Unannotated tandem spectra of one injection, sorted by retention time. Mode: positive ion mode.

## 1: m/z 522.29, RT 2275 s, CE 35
337.35 100%
338.37 11%
504.17 8%

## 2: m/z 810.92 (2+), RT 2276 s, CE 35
666.15 29%
679.81 54%
680.59 66%
722.45 12%
723.26 14%
727.66 9%
736.35 100%
736.99 76%
737.71 26%
788.13 24%
793.22 12%
994.56 7%
1065.69 10%
1066.61 6%
1164.62 28%
1165.60 13%
1221.61 13%
1222.48 13%

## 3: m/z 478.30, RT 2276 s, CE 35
337.37 100%
338.35 17%

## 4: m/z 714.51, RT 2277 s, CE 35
573.49 100%
574.57 37%
600.57 6%
601.44 5%

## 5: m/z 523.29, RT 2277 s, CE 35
337.32 100%
338.29 23%
504.15 8%

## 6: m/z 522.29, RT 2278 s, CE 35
337.32 100%
338.39 14%
504.13 9%

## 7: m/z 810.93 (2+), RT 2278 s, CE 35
666.16 26%
680.12 61%
681.17 12%
722.60 15%
723.65 6%
727.81 6%
736.65 100%
737.65 19%
787.89 8%
788.66 10%
793.26 11%
994.57 4%
1065.56 10%
1066.54 4%
1164.63 22%
1165.62 13%
1221.66 9%
1222.78 5%

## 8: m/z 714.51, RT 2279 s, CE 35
573.46 100%
574.46 33%

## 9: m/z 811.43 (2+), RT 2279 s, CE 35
665.90 10%
666.56 7%
680.13 52%
681.07 11%
722.69 15%
723.41 4%
727.73 6%
736.65 100%
737.61 21%
788.12 15%
789.13 5%
793.75 7%
1065.57 7%
1164.56 18%
1165.60 9%
1166.59 5%
1221.68 8%
1222.61 5%

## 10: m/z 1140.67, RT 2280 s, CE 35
1011.73 4%
1081.61 100%
1082.66 57%
1083.62 24%
1084.70 6%
1121.70 36%
1122.72 21%
1123.69 8%

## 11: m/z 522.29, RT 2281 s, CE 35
337.39 100%
338.41 13%
504.25 7%

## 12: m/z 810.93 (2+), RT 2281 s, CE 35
666.09 27%
667.00 7%
679.80 59%
680.44 36%
681.06 17%
722.79 31%
736.37 95%
737.07 100%
737.99 10%
788.03 28%
789.08 8%
792.95 7%
793.61 9%
1065.52 12%
1164.59 33%
1165.65 17%
1221.52 14%
1222.50 9%

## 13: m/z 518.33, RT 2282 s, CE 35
184.16 47%
500.40 100%
501.51 23%

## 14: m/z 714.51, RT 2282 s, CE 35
573.47 100%
574.49 35%

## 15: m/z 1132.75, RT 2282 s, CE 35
665.33 4%
1101.43 100%

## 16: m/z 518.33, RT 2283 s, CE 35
184.11 41%
500.36 100%
501.38 19%

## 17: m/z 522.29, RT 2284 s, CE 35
337.30 100%
338.30 16%
504.10 8%

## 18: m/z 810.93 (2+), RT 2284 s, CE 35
666.14 22%
667.03 7%
680.15 89%
681.16 17%
722.73 27%
736.39 80%
737.11 100%
738.04 11%
788.18 24%
792.99 8%
793.78 10%
994.38 8%
1065.52 13%
1066.54 7%
1164.63 32%
1165.61 21%
1221.63 11%
1222.66 12%

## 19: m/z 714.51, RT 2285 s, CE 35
573.44 100%
574.57 37%

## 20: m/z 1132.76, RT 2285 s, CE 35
665.47 4%
1101.45 100%
1102.53 8%

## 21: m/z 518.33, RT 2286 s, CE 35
184.06 40%
500.36 100%
501.35 27%

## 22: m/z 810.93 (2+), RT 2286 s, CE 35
665.85 13%
666.55 10%
680.07 64%
681.07 12%
722.41 7%
723.08 8%
727.60 8%
736.65 100%
737.61 18%
788.19 18%
793.18 6%
994.46 6%
1065.56 7%
1066.55 5%
1164.57 21%
1165.58 13%
1221.57 9%
1222.63 7%

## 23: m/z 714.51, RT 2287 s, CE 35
573.47 100%
574.53 39%

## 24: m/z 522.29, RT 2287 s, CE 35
337.37 100%
338.41 18%
502.46 15%
504.25 7%

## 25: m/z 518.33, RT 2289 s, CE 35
184.16 40%
500.36 100%
501.41 26%

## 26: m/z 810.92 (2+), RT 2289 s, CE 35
665.91 12%
666.56 5%
679.85 36%
680.64 37%
722.66 14%
723.60 5%
727.91 9%
736.69 100%
737.76 17%
788.01 11%
788.68 7%
793.73 5%
1065.55 7%
1066.60 7%
1164.60 22%
1165.58 10%
1221.63 9%
1222.56 7%

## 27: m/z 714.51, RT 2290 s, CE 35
573.47 100%
574.53 38%

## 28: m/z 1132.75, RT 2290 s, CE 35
1043.41 5%
1101.47 100%

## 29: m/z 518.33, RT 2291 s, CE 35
184.09 42%
500.32 100%
501.37 30%

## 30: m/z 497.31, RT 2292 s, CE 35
159.28 11%
199.23 7%
201.20 8%
243.29 12%
261.26 19%
285.46 7%
303.37 8%
315.34 9%
333.35 8%
335.31 100%
336.40 20%
345.39 7%
351.26 13%
369.34 15%
377.26 7%
443.33 28%
461.34 30%
479.32 32%

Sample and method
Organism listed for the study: Solanum melongena
Instrument: LTQ-FT (Thermo Fisher Scientific)
This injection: cultivar: Senryounigou; tissue: flesh of fruit; organism: Solanum melongena
Title: Comparison of metabolites among eggplant fruit tissues
